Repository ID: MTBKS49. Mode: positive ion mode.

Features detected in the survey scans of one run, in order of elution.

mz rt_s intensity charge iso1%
674.297 837 4.4e1 - -
613.482 837 4.2e1 - -
435.287 837 3.8e1 - -
284.911 837 3.0e1 - -
397.178 837 5.8e1 - -
575.395 837 5.4e1 - -
355.281 837 4.6e1 - -
707.471 837 3.9e1 - -
382.254 837 3.3e1 - -
443.333 837 3.1e1 - -
707.290 837 3.0e1 - -
669.274 838 4.7e1 - -
705.284 838 3.7e1 - -
719.297 838 3.1e1 - -
352.321 838 3.1e1 - -
719.426 838 3.1e1 - -
687.300 839 7.0e1 - -
514.357 839 4.1e1 - -
881.441 839 3.3e1 - -
672.424 839 6.7e1 - -
575.403 839 5.6e1 1 40
775.409 839 4.6e1 1 69
759.438 840 1.3e2 - -
461.321 840 7.0e1 - -
777.474 840 4.4e1 - -
489.353 840 5.4e1 - -
648.407 840 3.2e1 - -
812.526 841 1.1e2 - -
335.152 841 1.1e2 1 21
715.412 841 1.1e2 - -
572.481 841 4.5e1 - -
391.274 841 3.8e1 - -
1007.547 841 3.7e1 - -
739.504 841 3.4e1 - -
710.462 841 3.3e1 - -
631.399 841 7.2e1 - -
760.445 841 6.4e1 - -
703.301 841 5.8e1 - -
572.466 841 4.5e1 - -
703.291 842 6.0e1 - -
355.286 842 5.2e1 - -
622.281 842 4.4e1 - -
489.359 843 4.9e1 - -
834.449 843 4.2e1 - -
688.294 843 3.3e1 - -
738.497 843 5.1e1 - -
606.371 843 4.1e1 - -
771.498 843 3.6e1 - -
223.988 843 3.0e1 - -
752.497 844 8.6e1 - -
631.409 844 8.0e1 - -
713.441 844 3.3e1 - -
761.486 844 1.2e2 - -
111.520 844 5.4e1 - -
773.472 844 5.3e1 - -
810.542 844 4.7e1 - -
818.478 845 1.3e2 - -
461.326 845 9.1e1 - -
513.243 845 7.0e1 - -
840.544 845 3.5e1 1 63
992.584 845 3.5e1 - -
737.320 845 3.0e1 - -
571.475 845 1.0e2 - -
753.506 845 4.4e1 - -
392.276 845 4.2e1 - -
745.483 845 3.9e1 - -
139.987 845 3.8e1 - -
443.335 845 3.7e1 - -
595.467 845 3.2e1 - -
833.446 846 8.1e1 - -
824.547 846 6.2e1 - -
712.452 846 6.1e1 1 43
391.279 846 3.3e1 - -
777.472 846 6.4e1 - -
1007.552 846 6.2e1 - -
665.404 846 6.1e1 - -
703.294 846 5.7e1 - -
816.468 846 4.3e1 - -
653.268 846 3.5e1 - -
399.313 846 3.5e1 - -
297.086 846 3.1e1 - -
623.387 847 7.8e1 - -
834.464 847 4.6e1 - -
753.495 847 4.2e1 - -
605.373 847 7.9e1 - -
140.991 847 5.5e1 - -
773.479 847 5.1e1 - -
393.274 847 4.8e1 - -
648.409 847 4.5e1 - -
415.245 848 3.8e1 - -
418.204 848 1.2e2 - -
419.200 848 6.2e1 2 44
655.417 848 6.2e1 - -
657.299 848 6.0e1 - -
646.405 848 4.4e1 - -
417.267 848 4.0e1 - -
451.283 848 3.8e1 - -
631.403 849 1.3e2 - -
632.409 849 1.2e2 - -
635.425 849 1.0e2 1 36
399.250 849 6.6e1 - -
609.453 849 5.6e1 - -
647.399 849 5.3e1 - -
623.399 849 4.9e1 - -
411.244 849 4.8e1 - -
649.413 849 1.3e2 - -
355.283 849 1.2e2 1 26
513.246 849 1.1e2 - -
627.462 849 8.5e1 - -
177.055 849 7.0e1 - -
435.288 849 6.4e1 - -
181.122 849 5.5e1 - -
651.412 849 5.1e1 - -
579.380 849 4.5e1 - -
318.209 849 4.1e1 - -
470.285 849 4.0e1 - -
762.491 850 5.9e1 - -
951.576 850 4.1e1 - -
835.430 850 8.2e1 - -
991.563 850 7.4e1 - -
656.288 850 5.9e1 - -
367.142 850 5.2e1 - -
606.380 850 4.9e1 - -
145.954 850 4.4e1 - -
635.420 851 1.0e2 - -
291.197 851 8.5e1 - -
233.154 851 6.5e1 - -
381.243 851 6.4e1 - -
384.261 851 6.2e1 - -
771.510 851 4.7e1 - -
1002.610 851 3.6e1 - -
737.484 851 3.2e1 - -
645.406 851 1.3e2 1 39
743.478 851 1.3e2 - -
565.407 851 9.4e1 1 51
299.199 851 7.9e1 - -
529.385 851 7.1e1 - -
419.207 851 7.0e1 - -
263.238 851 6.4e1 - -
513.746 851 6.4e1 2 95
347.237 851 5.5e1 - -
337.152 851 5.4e1 - -
819.482 851 4.5e1 - -
385.242 851 4.2e1 - -
883.427 851 4.1e1 - -
251.166 851 3.8e1 - -
814.512 851 3.6e1 - -
281.190 851 3.0e1 - -
469.279 852 1.3e2 - -
881.432 852 6.9e1 - -
337.276 852 5.6e1 - -
810.531 852 5.0e1 - -
145.955 852 4.5e1 - -
307.213 852 4.1e1 - -
408.268 852 3.5e1 - -
673.426 852 1.2e2 - -
663.412 852 1.2e2 1 44
772.487 852 8.2e1 - -
605.377 852 6.8e1 - -
614.400 852 6.0e1 - -
836.424 852 5.5e1 1 72
655.407 852 5.4e1 - -
762.503 852 5.0e1 - -
636.416 852 4.7e1 - -
628.466 852 4.5e1 - -
651.424 852 4.3e1 - -
1008.557 852 3.3e1 - -
221.153 852 3.2e1 - -
744.487 853 7.2e1 - -
167.107 853 4.8e1 - -
760.478 853 3.3e1 - -
640.426 853 3.0e1 - -
663.417 853 1.1e2 1 47
639.281 853 1.0e2 - -
487.347 853 9.0e1 1 35
418.705 853 6.4e1 - -
639.418 853 3.3e1 - -
798.536 853 3.2e1 - -
399.259 854 1.0e2 - -
654.413 854 4.7e1 - -
691.444 854 3.9e1 - -
407.259 854 3.6e1 - -
681.410 854 3.3e1 - -
345.208 854 3.2e1 - -
789.509 854 3.1e1 - -
619.423 854 9.6e1 - -
660.419 854 5.4e1 - -
707.462 854 4.7e1 - -
992.566 854 4.2e1 - -
579.391 854 3.9e1 - -
101.967 854 3.9e1 - -
705.437 854 3.7e1 - -
395.254 855 6.6e1 - -
343.224 855 5.9e1 - -
736.489 855 5.7e1 - -
409.268 855 5.6e1 - -
732.560 855 3.9e1 - -
369.242 855 3.5e1 - -
650.419 855 7.7e1 - -
243.886 855 6.9e1 - -
